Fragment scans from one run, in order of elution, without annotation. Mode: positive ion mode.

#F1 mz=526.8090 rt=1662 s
133.1440 10
155.1170 2
177.0342 8
199.0940 8
221.0677 21
242.9962 8
252.1309 2
264.9036 8
308.9579 3
313.1132 6
320.2911 4
353.1422 6
357.1175 11
361.6655 3
363.8597 14
392.4438 3
396.9825 2
406.1853 53
407.3064 10
414.7282 100
415.7644 8
436.2163 2
483.0441 13
503.0508 3
504.7390 7
505.6054 2
518.1912 25
519.7959 4

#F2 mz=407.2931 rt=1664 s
360.2396 100
361.2057 30
362.1916 3
388.7643 2

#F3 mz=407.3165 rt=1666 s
360.2032 100
361.1779 24
362.2320 4
388.8858 3

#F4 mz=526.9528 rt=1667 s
133.0230 11
177.0771 13
221.0093 19
230.1307 11
239.1379 3
243.1406 7
265.1039 4
269.0419 3
309.1340 4
311.1515 3
313.1063 11
341.6842 30
352.9219 7
356.9727 10
362.0898 4
363.6554 15
370.8408 4
396.9840 3
406.2046 65
407.2784 4
414.7193 100
419.0459 3
451.7691 3
482.8160 8
503.0743 4
518.0159 12
518.6799 6
520.0759 3

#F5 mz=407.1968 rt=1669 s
360.1435 100
361.2013 28
362.2117 3
407.1933 5

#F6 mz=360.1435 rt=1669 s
305.0717 11
312.8529 13
314.9074 17
318.1036 22
318.7734 33
342.8568 100

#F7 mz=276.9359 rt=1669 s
198.9775 22
215.1323 5
217.0506 100
231.1008 10
232.1632 7
258.9606 16

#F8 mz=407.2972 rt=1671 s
360.1696 100
361.2014 26
362.1827 3

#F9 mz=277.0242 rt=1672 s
165.1273 5
199.0508 31
217.0188 100
218.9717 3
259.0986 22

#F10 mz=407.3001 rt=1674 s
360.1841 100
361.2101 27
362.2119 4
388.7030 3

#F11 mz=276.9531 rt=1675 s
215.1053 10
216.9850 100
219.2739 4
231.2644 13
259.0569 5

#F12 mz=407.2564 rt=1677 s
360.1664 100
361.1334 28
362.1614 3

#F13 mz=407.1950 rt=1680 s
360.1612 100
361.2112 26
362.1329 3
388.9669 2
405.0097 2

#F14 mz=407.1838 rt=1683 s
360.2078 100
361.2005 25
362.1480 3

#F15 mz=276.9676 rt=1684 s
95.0620 3
165.1779 4
186.1449 5
199.0649 4
215.1950 3
216.9974 100
218.9272 3
259.0741 23

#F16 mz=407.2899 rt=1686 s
360.1421 100
361.1462 27
362.2121 5
388.9438 2
405.0645 2

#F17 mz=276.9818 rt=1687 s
198.8171 10
215.0956 4
217.0786 100
258.9199 13
274.7134 3

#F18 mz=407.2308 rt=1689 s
360.1433 100
361.1908 25
362.2063 4
388.7546 3

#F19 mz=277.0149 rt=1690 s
109.9962 3
177.1118 5
188.1894 6
199.1425 37
216.8499 100
258.9648 16

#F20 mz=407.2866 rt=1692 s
360.0982 100
361.1586 27
362.2364 3
388.9114 2
405.2359 2

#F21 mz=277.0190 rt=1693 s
198.9617 15
217.0365 100
218.9091 5
233.9520 2
259.1241 15

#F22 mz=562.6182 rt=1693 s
133.0873 33
177.0677 29
199.1986 34
221.0482 44
221.7953 12
243.0878 18
252.1113 31
265.0927 35
297.1434 13
309.1277 16
333.6992 39
341.0781 34
352.9938 10
355.7572 65
377.7760 55
383.9915 10
385.1022 49
386.0605 9
414.8102 12
428.0144 100
428.7341 36
437.2394 95
447.1159 10
518.6057 25
540.8159 31
541.9382 11
547.1552 19
554.2873 30

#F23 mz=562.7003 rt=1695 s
133.0945 11
177.0315 12
199.0326 5
220.9805 20
242.9492 11
264.9803 9
296.2128 4
297.2635 3
308.9928 5
333.8324 15
341.0637 11
342.2811 3
353.0563 5
356.2311 8
384.2290 3
384.9836 12
386.0235 3
399.6528 10
403.1763 3
421.3582 3
428.2493 48
429.1700 5
436.7127 100
518.9205 21
520.0920 5
540.8024 13
547.0895 8
554.1113 15

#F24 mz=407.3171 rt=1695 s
360.1183 100
361.0963 29
362.2135 3
405.2587 3

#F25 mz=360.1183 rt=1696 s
210.1049 16
229.0399 17
237.1099 7
291.2530 21
304.0732 40
305.7246 11
330.9088 7
341.3335 32
343.0058 100

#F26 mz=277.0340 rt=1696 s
179.1625 3
199.1509 10
216.9995 100
234.0595 6
234.9572 13
258.0257 6
259.0771 12

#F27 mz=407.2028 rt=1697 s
360.1378 100
361.1468 29
362.2203 3

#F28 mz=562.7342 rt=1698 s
133.0748 10
177.1646 10
199.0584 6
220.9933 16
243.1056 8
265.1747 9
274.1536 3
287.3481 3
333.7372 13
341.1109 9
353.0473 6
356.1627 3
378.4039 4
384.4595 4
385.1871 10
399.6906 11
414.9294 3
421.8219 3
428.0626 29
428.7537 16
436.7454 100
437.6714 6
518.7724 12
520.4509 3
540.8963 14
547.0555 10
553.9526 9
554.7869 3

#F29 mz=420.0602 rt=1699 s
107.0506 22
127.0396 33
148.9935 45
166.9557 37
225.8943 40
239.0715 19
274.7845 49
292.9198 15
302.0012 62
313.1052 100
314.0579 28
326.9951 18
340.8502 29
359.2385 19
360.1788 21
361.0109 42
374.1364 24
374.9948 18
382.8289 25
383.9302 19
392.0949 63
393.0777 29
400.0189 17
400.9197 58
402.0145 25
403.0110 61
403.9341 16
418.0466 32

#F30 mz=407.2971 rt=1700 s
360.1429 100
361.1887 25
362.2708 3
388.7898 2

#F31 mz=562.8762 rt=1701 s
133.0224 10
177.0182 10
199.1280 7
221.0144 17
243.0782 5
264.9612 9
274.0662 6
309.1336 4
333.6553 11
341.1272 9
342.0374 2
353.0065 4
355.7561 26
377.6914 26
384.9683 14
399.4451 5
400.1447 5
421.3943 6
421.9957 3
428.3120 41
436.7505 100
437.7771 8
518.5414 7
519.1961 6
520.0585 4
540.6357 9
547.0933 8
554.2649 12

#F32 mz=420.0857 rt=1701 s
107.1063 14
126.9139 22
148.9123 34
167.1078 29
226.0786 46
239.1161 16
274.8329 26
301.9253 75
303.1513 14
313.0771 100
314.0927 18
326.8844 19
336.1687 13
341.1880 21
359.8816 20
361.0155 34
373.9784 16
374.9666 13
382.7288 18
383.4323 14
391.9615 76
393.0802 22
400.2880 24
401.0107 43
401.8796 22
402.9653 55
404.1327 14
418.1157 25

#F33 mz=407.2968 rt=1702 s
360.1212 100
361.1543 29
362.2112 4

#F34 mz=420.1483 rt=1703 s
107.0804 14
126.9795 17
149.0222 31
166.9767 32
191.1607 12
225.9881 52
239.1325 20
274.8320 32
302.0835 79
303.0403 13
313.0044 100
313.9924 25
327.0366 16
341.0592 15
359.2872 18
360.0657 14
360.9656 42
374.0824 14
374.9853 21
383.0792 23
385.0493 14
392.0911 94
393.1460 20
399.9025 12
400.9659 54
401.9837 31
403.0013 51
418.0532 35

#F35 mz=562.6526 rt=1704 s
133.0816 11
177.0174 9
198.9844 7
221.0824 19
243.0206 8
264.9530 11
309.0730 5
333.6759 13
341.0570 11
353.0359 4
355.7254 23
378.2711 5
383.8447 2
385.0532 12
386.1631 3
397.1296 3
421.6543 7
428.2509 35
429.3081 2
436.7195 100
437.7513 8
443.5047 3
463.9363 2
518.5822 11
519.5912 9
540.8351 15
547.1199 10
554.3754 9

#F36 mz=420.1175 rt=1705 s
107.0928 10
127.0270 13
149.0355 21
167.0033 28
225.9300 33
227.0678 10
239.0437 12
301.1298 8
301.9563 68
303.0025 15
313.0189 100
314.0635 23
326.8710 13
336.3170 10
340.9489 12
353.1259 8
360.0280 12
360.9698 27
371.9012 9
382.9915 19
384.8530 14
392.0503 74
393.1476 18
399.9101 9
401.0256 42
402.1467 13
402.9384 40
418.0651 17

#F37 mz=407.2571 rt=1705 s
360.2123 100
361.1915 23
362.1468 3
405.2296 2

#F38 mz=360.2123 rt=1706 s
300.8643 14
301.8779 29
304.1056 17
305.2410 15
314.8905 44
317.9481 10
342.2379 100
342.9174 37

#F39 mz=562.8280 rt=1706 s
132.9942 10
177.0607 12
199.0090 6
221.1121 16
243.0059 6
252.3164 3
264.9687 6
274.2497 3
309.1080 6
341.1134 9
352.8725 4
355.7184 23
377.6938 23
385.1414 12
399.4722 7
419.6534 3
421.3933 5
428.2509 38
429.2425 3
436.7936 100
437.6921 6
464.1804 4
518.5493 6
519.2711 7
520.1316 4
540.8519 9
546.9548 6
554.0849 6

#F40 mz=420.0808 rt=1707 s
107.0745 11
127.0426 13
148.9650 22
166.9817 19
226.0166 37
227.0144 12
239.0669 12
274.7058 25
301.0327 11
302.0612 58
302.9875 15
313.0057 100
313.9937 28
327.0794 15
336.0863 15
340.8816 13
359.9514 12
361.0006 19
372.0794 10
374.1728 10
384.0302 10
385.0813 9
392.0296 77
393.0455 26
400.8904 39
401.8851 22
402.9440 41
418.0325 20

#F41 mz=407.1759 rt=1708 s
360.2089 100
361.1756 23
362.1811 3
407.1765 4

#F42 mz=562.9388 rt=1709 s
133.1211 17
176.9761 13
199.1091 12
221.0017 25
230.1624 6
243.0145 10
252.1699 6
265.0574 11
274.0748 5
297.0974 5
309.0137 6
341.0510 17
355.7364 33
378.2401 11
383.9531 6
385.1336 19
400.2561 7
421.6652 8
427.9840 31
428.7298 23
436.4785 100
437.2574 45
518.8275 22
519.9879 8
540.6832 14
541.3654 13
547.1066 13
554.0193 11

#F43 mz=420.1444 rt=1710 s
107.0270 8
126.9655 18
148.9344 18
166.9222 17
226.0012 39
227.1270 8
239.0856 18
274.8799 19
301.9323 76
303.0065 19
313.0381 100
314.0547 22
326.9745 19
336.1643 11
340.3131 9
359.8985 10
360.8948 26
372.0072 7
373.9718 11
374.8513 9
382.9911 12
392.0753 62
393.0035 26
400.9963 34
402.0110 19
402.9385 32
403.9702 8
417.9909 16

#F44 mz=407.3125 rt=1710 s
360.0926 100
361.1417 27
362.2799 3

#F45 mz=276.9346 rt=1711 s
198.9548 2
215.1027 10
216.9926 100
230.8899 3
234.7384 2
258.8957 19

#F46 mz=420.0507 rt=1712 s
127.0235 13
148.9578 21
166.9843 22
225.9741 48
227.0064 11
239.0136 14
274.7042 20
293.0170 10
301.2670 9
301.9664 68
303.0582 18
313.0245 100
314.1438 26
327.0262 17
340.8473 21
358.9628 11
359.9646 16
360.9840 23
373.9983 10
376.1937 8
382.8594 19
384.8269 9
391.9710 86
393.1257 26
401.0750 43
402.2858 11
402.9967 31
418.1131 24

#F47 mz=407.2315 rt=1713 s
360.1471 100
361.2432 27
362.2060 3
405.3103 2

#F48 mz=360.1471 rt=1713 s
164.8417 50
285.9233 23
303.7966 28
315.0279 30
317.8126 9
342.2166 13
342.9168 39
343.7852 100

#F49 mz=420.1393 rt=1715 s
107.1325 9
127.1028 10
149.0413 17
167.0270 15
226.0432 35
239.1109 9
274.9141 18
302.0212 67
302.9573 15
313.0681 100
314.0075 23
327.0756 16
340.1340 8
341.0712 12
359.0426 8
359.9926 9
360.9151 22
372.1117 8
376.0235 8
383.0580 13
384.9654 8
392.0616 62
393.1174 21
400.2964 9
401.0453 26
401.8534 11
403.0866 27
418.1075 11

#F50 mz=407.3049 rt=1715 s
360.1548 100
361.1646 29
362.1941 3

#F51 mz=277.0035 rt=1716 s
193.0726 2
198.9635 13
215.0373 6
215.8448 3
217.0751 100
230.9695 7
259.0208 23
274.8151 6

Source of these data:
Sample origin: Natronocalculus amylovorans
Acquired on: LTQ XL
Study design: Intact polar lipids of halo(alkali)philic archaea from hypersaline lakes were profiled, one run per strain. The design is a survey of lipid composition across species, with no experimental treatment.
Material: archaeal biomass lipid extract
Setting: hypersaline lake isolate
Data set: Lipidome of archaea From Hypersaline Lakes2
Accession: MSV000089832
